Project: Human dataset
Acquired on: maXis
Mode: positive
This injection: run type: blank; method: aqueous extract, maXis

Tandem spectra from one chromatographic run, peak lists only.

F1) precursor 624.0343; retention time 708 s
622.029/999;540.005/127;477.989/66;558.015/42

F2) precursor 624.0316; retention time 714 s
622.029/999;540.004/142;477.988/54;558.015/52;393.969/41

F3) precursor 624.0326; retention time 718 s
622.029/999;540.005/141;477.987/55;558.016/48;475.993/41

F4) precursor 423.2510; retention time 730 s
174.990/999;158.996/893;173.010/794;190.999/784;189.005/771;341.198/649;170.994/532;359.207/529;199.023/422;181.050/415;177.005/412;156.981/407;167.034/403;143.002/399;187.001/391;343.190/389;116.971/387;184.983/373;176.985/369;185.010/350;187.025/341;171.998/332;200.997/293;139.998/287;145.015/279;209.080/273;237.112/244;377.219/242;159.999/238;213.040/224;395.230/216;201.020/215;141.020/206;159.032/201;116.984/198;257.099/196

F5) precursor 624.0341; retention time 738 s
622.029/999;540.005/131;477.989/67;558.015/43

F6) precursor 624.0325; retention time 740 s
622.029/999;540.005/138;477.989/57;558.016/48;393.969/41

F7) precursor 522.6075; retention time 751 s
522.606/999;189.008/172;274.959/137;175.004/122;286.983/122;184.942/120;520.584/118;242.911/115;513.303/115;207.017/111;400.105/111;284.782/110;305.948/110;331.013/108;363.254/108;385.190/108;177.024/106;281.951/106;241.087/104;388.697/104;267.924/103;355.091/103;314.967/101;367.803/101;396.016/101;461.294/101;221.147/99;270.328/99;341.999/99;421.835/99;262.937/97;163.910/96;236.914/96;256.951/96;301.145/96;318.984/96

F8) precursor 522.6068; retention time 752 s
522.607/999;331.157/164;270.326/140;306.960/122;125.033/114;332.007/102;277.959/100;282.956/100;355.098/100;260.926/99;242.812/97;519.291/96;520.578/95;326.995/93;184.082/92;270.991/92;252.035/90;288.932/90;324.911/90;285.973/88;321.013/88;356.973/87;376.264/87;287.012/85;207.941/84;285.855/84;478.154/84;155.010/82;168.007/82;286.955/82;276.989/81;350.375/81;339.064/80;427.113/80;265.269/78;329.008/78

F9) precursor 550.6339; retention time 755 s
550.635/999;168.078/133;405.051/133;176.999/122;374.786/122;389.748/114;162.912/112;334.832/112;167.072/111;446.128/107;485.345/107;174.007/105;211.949/103;261.978/100;435.092/100;244.852/98;234.896/96;500.397/96;379.190/94;139.117/92;224.983/92;176.006/90;258.905/90;409.009/90;326.986/87;428.738/87;517.974/87;256.817/85;220.870/83;296.815/83;413.269/83;210.078/81;313.179/81;547.351/81;191.001/79;325.790/79

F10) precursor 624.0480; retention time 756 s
622.044/999;540.018/134;558.030/52;478.002/50

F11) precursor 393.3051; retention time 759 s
393.300/999;158.996/914;174.992/914;134.098/704;141.002/607;189.012/498;173.013/441;185.008/425;206.122/421;98.963/380;323.266/356;148.918/315;199.004/303;229.079/291;322.245/287;153.004/283;103.954/275;131.006/263;181.054/263;324.262/263;195.070/259;149.021/251;177.014/251;126.974/247;128.966/247;173.050/247;203.023/247;323.786/247;184.989/243;201.046/243;203.054/243;313.177/243;116.988/239;217.042/239;245.081/239;275.103/239

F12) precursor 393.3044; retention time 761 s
393.304/999;134.101/853;143.001/749;149.029/708;174.996/681;170.995/630;131.000/624;313.175/603;137.062/578;199.028/463;153.937/411;107.049/390;185.017/380;312.142/364;159.034/354;151.146/343;195.003/343;187.014/333;169.028/328;313.121/328;322.253/328;350.192/328;116.985/323;251.066/323;135.098/317;168.037/317;184.080/312;253.912/312;324.276/312;231.053/307;201.044/302;262.102/302;312.332/302;150.034/297;148.976/291;185.048/291

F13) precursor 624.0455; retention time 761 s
622.041/999;540.015/123;477.998/51

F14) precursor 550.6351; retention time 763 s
550.635/999;313.184/197;82.877/154;366.745/146;385.260/144;150.989/136;194.051/136;212.059/136;313.970/136;225.040/128;228.954/122;298.977/122;364.920/122;193.153/120;547.431/116;499.437/112;351.151/110;185.116/108;325.959/108;313.291/104;327.242/102;426.946/102;277.129/98;335.026/98;547.500/98;165.997/96;485.323/96;547.282/96;383.760/94;411.243/94;494.024/94;190.916/92;239.061/90;390.184/90;158.965/88;296.339/88

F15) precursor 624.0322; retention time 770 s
622.029/999;540.005/157;477.988/62;558.015/55;393.970/42

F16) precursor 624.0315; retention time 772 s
622.029/999;540.004/108;477.987/53

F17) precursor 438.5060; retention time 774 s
438.507/999;214.254/174;270.317/63;212.240/56;137.136/54;301.072/53;195.138/52;123.114/51;252.039/48;349.212/47;95.089/46;313.170/46;121.100/45;257.151/45;111.081/44;131.969/44;189.049/43;240.267/43;147.014/42;112.998/42;142.027/42;385.829/42;399.798/42;436.340/41;326.346/40;158.961/39;174.988/39;215.931/39;158.996/39;176.990/39;217.037/39;280.897/39;184.888/38;212.107/38;309.225/38;109.100/36

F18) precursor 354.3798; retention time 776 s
354.380/999;284.300/562;285.302/182;102.092/78;209.101/47;186.185/44;201.215/44;230.148/44;97.105/43;290.221/43;130.125/42;324.327/42;115.966/40;153.088/40;184.018/40;142.161/39;116.107/38;136.853/37;231.147/37;199.005/37;156.145/36;189.880/35;196.946/35;299.773/35;352.003/35;103.097/34;274.800/34;284.337/34;338.339/34;55.912/34;158.159/34;184.075/33;129.124/32;295.169/32;159.085/32;215.055/32

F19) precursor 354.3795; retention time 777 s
354.379/999;284.298/478;352.364/82;230.143/67;285.305/64;79.069/56;98.978/53;188.025/53;130.125/52;352.730/52;298.171/51;144.145/48;187.110/47;291.963/47;102.094/46;149.030/45;282.287/43;283.936/43;308.306/43;131.004/42;279.835/41;189.993/40;285.140/40;174.077/39;195.179/38;158.158/37;210.892/37;308.816/37;282.728/36;116.110/36;184.890/36;184.993/36;352.269/35;115.966/34;116.965/34;122.101/33

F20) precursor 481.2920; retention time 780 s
481.294/999;259.156/131;221.119/111;279.213/107;116.051/104;322.275/104;211.135/101;479.584/99;363.162/96;432.147/95;343.239/93;148.007/90;479.349/90;298.813/88;328.117/88;349.790/88;479.449/88;237.115/87;159.875/85;297.228/85;317.220/85;339.169/85;474.063/85;395.157/83;433.793/83;479.536/83;391.168/82;337.758/80;226.218/77;441.305/77;478.327/77;195.175/75;261.860/75;271.121/75;295.267/75;479.290/75

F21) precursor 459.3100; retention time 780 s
347.182/999;291.122/660;235.056/345;292.124/239;344.214/153;312.800/141;209.190/137;348.191/131;135.929/129;236.061/127;95.049/125;147.119/118;293.177/116;312.294/116;365.195/116;161.130/114;181.056/114;241.212/114;293.967/112;155.037/106;456.424/104;276.089/102;254.886/98;321.248/98;371.256/98;394.742/98;135.977/96;220.785/96;396.727/96;164.985/94;238.875/94;393.733/94;108.046/92;255.028/92;320.144/92;359.817/92

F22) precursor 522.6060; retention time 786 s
522.608/999;481.292/142;270.166/140;398.689/112;218.902/106;143.089/102;309.039/100;95.088/99;204.928/99;237.152/97;149.135/94;385.820/91;399.094/90;125.073/88;149.025/88;167.991/88;270.314/87;466.468/87;261.102/85;419.803/85;190.911/84;235.245/84;299.356/84;123.122/82;312.125/82;357.150/79;387.200/79;197.976/78;333.094/78;180.019/76;246.074/76;364.060/75;457.428/75;280.943/73;483.399/73;301.040/72

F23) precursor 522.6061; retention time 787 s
522.606/999;314.991/132;313.050/128;233.171/125;193.112/121;183.051/118;325.943/113;149.132/111;294.987/111;485.383/108;165.024/106;178.882/106;357.156/106;139.005/104;144.919/97;273.947/97;112.014/95;213.045/95;232.931/95;256.947/95;337.002/95;346.879/95;298.350/94;415.736/94;196.924/92;363.731/92;262.994/90;331.993/90;293.133/88;299.356/88;357.397/88;482.288/88;230.975/87;259.070/87;273.884/87;275.123/87

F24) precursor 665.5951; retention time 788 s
115.089/999;369.319/505;116.072/469;665.598/469;351.310/464;352.297/345;622.046/311;370.319/258;333.293/242;284.823/199;411.367/183;387.331/176;551.647/176;497.266/174;306.272/169;162.915/165;334.306/160;115.118/158;353.291/158;647.579/153;116.094/151;478.428/151;254.254/142;265.256/142;326.748/142;249.121/140;159.082/135;663.497/135;264.276/130;532.378/130;115.043/128;237.225/128;482.131/128;205.110/123;307.880/123;630.631/123

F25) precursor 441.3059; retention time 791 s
441.303/999;438.510/246;315.162/200;396.334/196;439.511/169;270.160/119;439.394/107;287.808/104;308.149/102;221.196/101;155.017/97;331.819/96;214.251/94;325.222/94;375.766/94;189.016/90;270.327/87;347.182/85;323.296/84;281.203/82;165.115/80;242.282/80;271.157/80;185.983/79;225.041/79;278.824/77;343.805/77;158.995/75;287.029/74;352.674/74;121.029/72;199.066/70;395.335/70;403.223/70;162.105/69;232.022/69

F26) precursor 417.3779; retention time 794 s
149.025/999;417.380/480;150.032/240;167.033/142;373.352/142;331.775/140;272.012/136;233.903/135;193.107/131;178.049/127;206.853/125;112.084/123;155.991/121;182.898/119;162.911/113;187.159/111;333.842/111;196.990/102;186.893/100;233.860/100;121.036/96;149.132/96;355.191/96;224.863/94;325.175/92;238.000/90;365.306/90;356.755/88;415.295/88;175.019/86;283.106/86;253.833/85;347.197/85;157.043/83;184.889/83;375.297/83

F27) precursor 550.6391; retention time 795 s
550.638/999;548.629/149;548.062/105;292.202/93;456.387/88;105.008/85;467.392/79;213.043/76;263.098/73;365.340/69;453.919/69;547.434/69;147.117/67;469.233/66;494.022/66;261.149/63;175.014/62;326.895/62;514.992/62;101.078/61;120.086/61;458.334/61;474.198/61;509.306/61;547.387/61;181.093/60;510.015/59;163.152/56;507.312/56;262.778/55;300.334/55;384.752/55;547.308/54;472.179/53;536.384/53;167.093/52

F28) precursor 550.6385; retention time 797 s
550.638/999;276.817/85;225.991/82;249.115/80;528.523/75;165.975/74;187.089/73;272.088/73;182.895/72;507.805/72;471.790/70;327.197/69;169.057/68;169.124/68;175.025/68;244.966/68;174.996/65;465.370/65;284.828/63;378.724/62;466.658/62;236.244/61;357.153/61;381.825/61;338.917/59;184.083/58;504.412/56;525.447/56;529.428/56;295.319/55;298.355/55;184.897/53;303.941/53;441.312/53;472.257/53;548.523/53

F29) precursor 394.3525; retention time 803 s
394.353/999;134.099/163;322.255/59;323.265/58;324.276/27;252.186/15;135.103/11;84.063/9;140.996/9;325.274/8;135.130/8;282.225/8;379.222/8;392.242/8;286.796/8;211.155/7;300.206/7;175.991/7;263.994/7;125.992/7;147.005/7;159.012/7;188.851/7;165.130/7;335.212/7;157.016/7;276.076/7

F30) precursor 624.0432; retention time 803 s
622.040/999;540.015/122;477.996/51

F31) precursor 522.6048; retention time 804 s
522.605/999;352.256/128;298.347/117;302.145/117;167.039/114;232.124/114;156.108/110;353.023/109;286.965/106;184.892/104;368.335/104;411.394/104;151.143/101;58.019/95;145.957/95;264.276/95;358.148/95;282.300/93;315.904/92;388.123/92;374.995/90;101.062/88;249.196/88;299.191/87;271.160/85;479.357/85;301.150/84;481.298/84;246.090/80;195.965/79;264.928/79;328.247/79;383.181/79;173.019/76;313.925/76;367.081/76

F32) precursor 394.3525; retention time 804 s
394.353/999;134.098/134;322.257/51;323.263/34;135.101/14;324.266/7

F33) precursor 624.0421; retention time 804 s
622.038/999;540.013/122;477.994/44;558.023/42

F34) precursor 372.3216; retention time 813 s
372.323/999;357.296/166;303.229/155;190.104/130;268.263/129;358.322/129;137.098/115;199.032/115;370.345/106;198.936/104;270.184/97;285.813/93;329.235/92;243.067/90;307.260/88;245.101/85;275.124/85;370.292/85;327.219/83;370.426/83;133.096/79;135.117/79;325.312/79;278.139/77;369.423/77;187.014/74;300.204/74;342.186/72;356.288/72;327.370/70;328.194/69;165.156/67;287.232/67;261.216/55

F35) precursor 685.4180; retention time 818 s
685.416/999;683.494/147;183.065/128;88.893/127;181.950/120;628.747/116;371.229/113;646.126/113;184.885/111;485.340/110;208.908/108;158.958/101;357.138/101;628.408/100;154.084/95;173.147/93;384.314/91;448.693/89;473.156/89;277.006/88;351.238/88;190.896/86;304.819/86;361.916/84;539.232/84;237.105/83;503.295/83;683.412/83;274.027/79;357.047/76;647.956/74;176.060/73;323.209/73;354.981/73;506.663/73;333.265/71

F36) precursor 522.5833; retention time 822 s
522.585/999;270.308/177;348.929/156;190.896/153;270.153/129;339.016/129;296.109/127;246.107/125;521.059/120;481.267/118;191.907/116;253.022/113;472.248/113;379.040/111;299.168/109;225.008/104;226.998/104;411.135/104;163.145/99;303.917/99;520.462/99;179.074/97;519.464/97;340.984/96;391.293/94;120.986/92;163.028/92;332.942/90;474.168/90;231.159/89;269.179/87;519.386/87;252.867/85;266.937/85;352.237/85;275.272/83

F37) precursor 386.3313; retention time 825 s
386.331/999;371.307/97;370.296/69;184.881/58;384.316/50;176.076/47;340.199/46;168.923/44;130.112/43;105.067/42;273.021/41;182.159/40;175.080/40;277.254/40;192.839/39;200.099/39;325.326/39;369.156/38;347.030/37;198.189/36;135.114/34;161.964/34;303.297/34;99.959/34;149.128/34;317.798/33;277.807/32;255.106/32;285.117/31;330.170/31;349.185/31;230.144/30;231.152/30;244.164/30;254.862/30;324.316/30

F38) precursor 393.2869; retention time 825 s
134.095/999;322.238/738;393.282/586;116.972/561;149.018/502;331.164/438;323.252/409;135.093/399;153.982/354;188.058/315;291.262/315;181.037/310;309.169/305;109.098/300;113.095/295;158.992/295;163.114/295;191.057/295;140.989/290;153.015/280;206.118/280;220.121/280;230.905/280;313.155/266;253.110/261;370.980/261;157.004/256;227.139/256;300.796/256;164.019/241;252.017/241;253.047/241;283.013/241;347.215/241;197.001/236;235.086/236

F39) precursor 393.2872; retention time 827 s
134.093/999;181.048/508;182.141/381;378.344/370;137.129/359;211.157/353;135.092/348;154.996/331;163.140/331;208.810/326;332.170/320;144.086/315;180.132/315;253.174/315;252.156/309;173.007/304;313.154/304;154.079/298;324.253/298;378.189/298;204.109/292;130.998/287;190.088/287;322.243/281;337.191/281;359.304/276;391.273/276;349.235/270;148.987/265;189.002/265;140.996/254;191.896/254;196.062/254;119.045/248;347.175/248;391.370/243

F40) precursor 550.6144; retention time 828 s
550.613/999;548.506/109;548.694/100;268.809/86;278.162/84;298.344/84;492.517/84;199.085/80;343.179/77;385.070/76;101.071/74;253.208/69;313.168/69;269.750/67;339.895/67;211.088/66;465.461/66;203.085/65;548.600/65;285.806/63;321.145/63;399.760/61;417.731/61;548.136/61;343.219/60;226.166/58;246.026/57;327.215/57;547.334/56;545.974/55;171.116/53;473.338/53;205.004/52;294.947/52;296.328/52;313.064/52
